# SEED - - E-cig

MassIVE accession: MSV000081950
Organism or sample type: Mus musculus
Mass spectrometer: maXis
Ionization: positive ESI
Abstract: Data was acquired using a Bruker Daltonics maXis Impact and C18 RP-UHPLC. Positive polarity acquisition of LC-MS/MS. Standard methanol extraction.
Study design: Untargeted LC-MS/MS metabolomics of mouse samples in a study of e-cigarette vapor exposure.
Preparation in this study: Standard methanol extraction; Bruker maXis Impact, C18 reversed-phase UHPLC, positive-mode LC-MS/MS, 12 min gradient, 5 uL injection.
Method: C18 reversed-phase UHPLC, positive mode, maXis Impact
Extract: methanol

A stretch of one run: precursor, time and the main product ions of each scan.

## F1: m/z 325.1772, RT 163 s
large [> 15 %]: 325.175, 225.123, 207.112
small [≤ 15 %]: 126.056, 307.158, 207.083, 120.079, 208.116

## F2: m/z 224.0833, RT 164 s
large [> 15 %]: 125.014, 127.011
small [≤ 15 %]: 163.029, 179.061, 153.069, 151.030, 154.077, 165.009, 207.056, 126.020, 144.093, 138.993, 141.008, 116.060, 129.069, 130.076, 152.062, 143.007, 189.047

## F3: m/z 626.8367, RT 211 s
large [> 15 %]: 624.033, 623.032
small [≤ 15 %]: 542.014, 625.035, 541.007, 622.032, 479.991, 478.995, 540.012, 477.992

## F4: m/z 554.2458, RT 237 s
large [> 15 %]: 554.246, 536.236
small [≤ 15 %]: 537.239, 518.227, 538.238, 545.241, 519.230, 500.215, 545.742, 539.239, 552.235, 536.736, 527.239

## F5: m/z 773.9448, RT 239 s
large [> 15 %]: 480.278, 462.267, 126.021, 481.282, 337.253, 355.263
small [≤ 15 %]: 463.272, 498.288, 482.280, 319.241, 338.256, 356.267, 464.269, 499.292, 159.117

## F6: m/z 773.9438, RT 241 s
large [> 15 %]: 480.278, 462.268, 126.022, 481.282, 337.253
small [≤ 15 %]: 355.264, 463.271, 498.288, 482.279, 338.256, 464.267, 319.242, 208.064, 356.268, 499.292

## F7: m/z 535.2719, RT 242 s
large [> 15 %]: 148.004, 126.022, 502.256, 520.270, 462.265
small [≤ 15 %]: 484.250, 480.279, 395.254, 337.249, 413.266, 335.237, 503.260, 208.063, 463.266, 518.232, 521.277, 460.255, 355.257, 159.117, 481.282, 412.283, 300.124, 161.132, 461.252, 359.235

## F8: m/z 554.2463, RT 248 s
large [> 15 %]: 552.231
small [≤ 15 %]: 534.220, 552.736

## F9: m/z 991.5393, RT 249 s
large [> 15 %]: 496.273, 478.262, 497.277
small [≤ 15 %]: 126.022, 460.252, 479.264, 464.284, 498.277, 335.235, 461.255, 353.248, 371.257, 870.555

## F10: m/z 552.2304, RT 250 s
large [> 15 %]: 552.230
small [≤ 15 %]: 534.229, 536.228, 538.249, 550.221, 518.214, 516.198, 526.255, 524.243, 520.237, 535.233

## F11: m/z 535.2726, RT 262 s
large [> 15 %]: 462.267, 148.003, 337.252, 484.249, 463.270, 413.268, 502.260, 395.256, 500.214
small [≤ 15 %]: 520.269, 319.242, 227.142, 126.022, 518.228, 338.256, 485.250, 208.064, 359.234, 503.265, 464.269, 480.278, 501.216, 199.148, 227.179, 209.132, 377.245, 213.163, 414.271, 519.231, 465.270, 320.249

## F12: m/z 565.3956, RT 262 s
large [> 15 %]: 565.396, 516.187
small [≤ 15 %]: 534.193, 554.243, 175.121, 547.381, 562.270, 555.250, 514.195, 494.336, 253.204

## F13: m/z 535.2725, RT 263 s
large [> 15 %]: 462.268, 148.004, 484.248, 337.253, 413.268, 395.256, 502.257, 463.269, 520.272
small [≤ 15 %]: 500.215, 338.257, 485.253, 518.225, 319.242, 208.064, 480.279, 126.020, 377.247, 227.143, 503.262, 464.268, 359.238, 229.157, 213.164, 199.148, 414.270, 209.132, 396.256, 521.272, 159.116, 501.217, 227.181

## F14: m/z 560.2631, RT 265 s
large [> 15 %]: 560.263
small [≤ 15 %]: 558.248, 337.249, 557.247, 524.245, 554.244, 504.228, 506.238

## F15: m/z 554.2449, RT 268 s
large [> 15 %]: 554.244, 536.230
small [≤ 15 %]: 552.225, 520.239, 537.244, 500.210, 538.244, 518.220, 177.057, 201.168

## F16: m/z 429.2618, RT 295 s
large [> 15 %]: 429.263, 355.264, 159.117, 147.114, 207.142, 254.205, 356.271
small [≤ 15 %]: 107.086, 337.255

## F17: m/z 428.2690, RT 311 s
large [> 15 %]: 355.264, 356.267
small [≤ 15 %]: 411.222, 213.164, 245.154, 373.274, 199.148, 254.201, 393.209, 145.101, 147.116, 227.179, 159.116, 357.270, 337.253, 247.169, 273.185, 412.224, 161.133, 259.170

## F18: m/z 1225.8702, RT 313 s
large [> 15 %]: 373.274, 355.264, 374.278, 817.583
small [≤ 15 %]: 356.267, 818.587, 391.285, 799.572, 800.576, 819.590, 375.280

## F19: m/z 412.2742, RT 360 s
large [> 15 %]: 357.278, 161.130, 201.163, 147.117, 175.148, 121.102, 149.131, 358.288, 355.268
small [≤ 15 %]: 207.147, 337.255, 163.152, 107.084, 339.272, 247.173, 356.272, 321.257, 338.254

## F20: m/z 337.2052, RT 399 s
large [> 15 %]: 337.205, 319.197
small [≤ 15 %]: 320.198, 335.192, 257.101

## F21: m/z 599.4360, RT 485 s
large [> 15 %]: 337.206, 319.194, 338.209
small [≤ 15 %]: 355.218, 320.198

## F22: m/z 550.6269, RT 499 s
large [> 15 %]: 550.631
small [≤ 15 %]: 298.351

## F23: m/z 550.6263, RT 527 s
large [> 15 %]: 550.629
small [≤ 15 %]: 298.350, 296.330

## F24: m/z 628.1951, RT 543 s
large [> 15 %]: 355.070, 223.064, 299.062, 356.070, 285.007, 359.030, 225.044, 357.070, 371.104, 281.051
small [≤ 15 %]: 300.065, 429.085, 224.062, 167.057, 625.039, 301.057, 149.045, 360.024, 266.999, 286.014, 341.022, 226.045, 373.084, 207.041, 372.111

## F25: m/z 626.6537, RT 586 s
large [> 15 %]: 623.030, 624.033, 541.007
small [≤ 15 %]: 625.034, 622.028, 542.011, 190.902, 478.991, 559.025, 477.991, 456.984, 416.977, 476.999, 331.952, 540.006

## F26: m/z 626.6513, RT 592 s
large [> 15 %]: 623.031, 624.033, 541.008
small [≤ 15 %]: 625.040, 478.988, 559.014, 456.989, 542.005, 622.044, 353.957, 477.988, 476.998

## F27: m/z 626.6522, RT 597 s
large [> 15 %]: 623.031, 624.035, 541.008
small [≤ 15 %]: 542.012, 559.022, 540.003, 622.030, 190.900, 477.992, 625.034, 478.996, 560.031

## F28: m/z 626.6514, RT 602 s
large [> 15 %]: 623.033, 624.033, 541.010
small [≤ 15 %]: 625.036, 559.020, 542.011, 478.990, 190.903, 477.996, 476.995, 622.049, 457.996, 475.997, 289.946, 479.996

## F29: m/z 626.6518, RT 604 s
large [> 15 %]: 623.032, 624.033
small [≤ 15 %]: 541.007, 625.033, 542.010, 190.902, 416.978, 476.994, 540.002, 559.019

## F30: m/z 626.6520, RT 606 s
large [> 15 %]: 623.032, 624.034, 541.009
small [≤ 15 %]: 190.902, 625.035, 542.012, 477.985, 478.988, 540.004, 394.976, 559.012, 622.040, 476.996, 333.959

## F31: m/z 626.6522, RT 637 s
large [> 15 %]: 623.031, 624.034, 190.901
small [≤ 15 %]: 541.013, 542.011, 625.038, 456.991, 622.036, 559.020, 351.959, 478.989, 414.980, 413.971, 540.004, 476.995

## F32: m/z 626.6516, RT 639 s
large [> 15 %]: 623.031, 624.033, 190.903
small [≤ 15 %]: 541.010, 559.016, 625.044, 457.990, 477.986, 208.912, 416.984
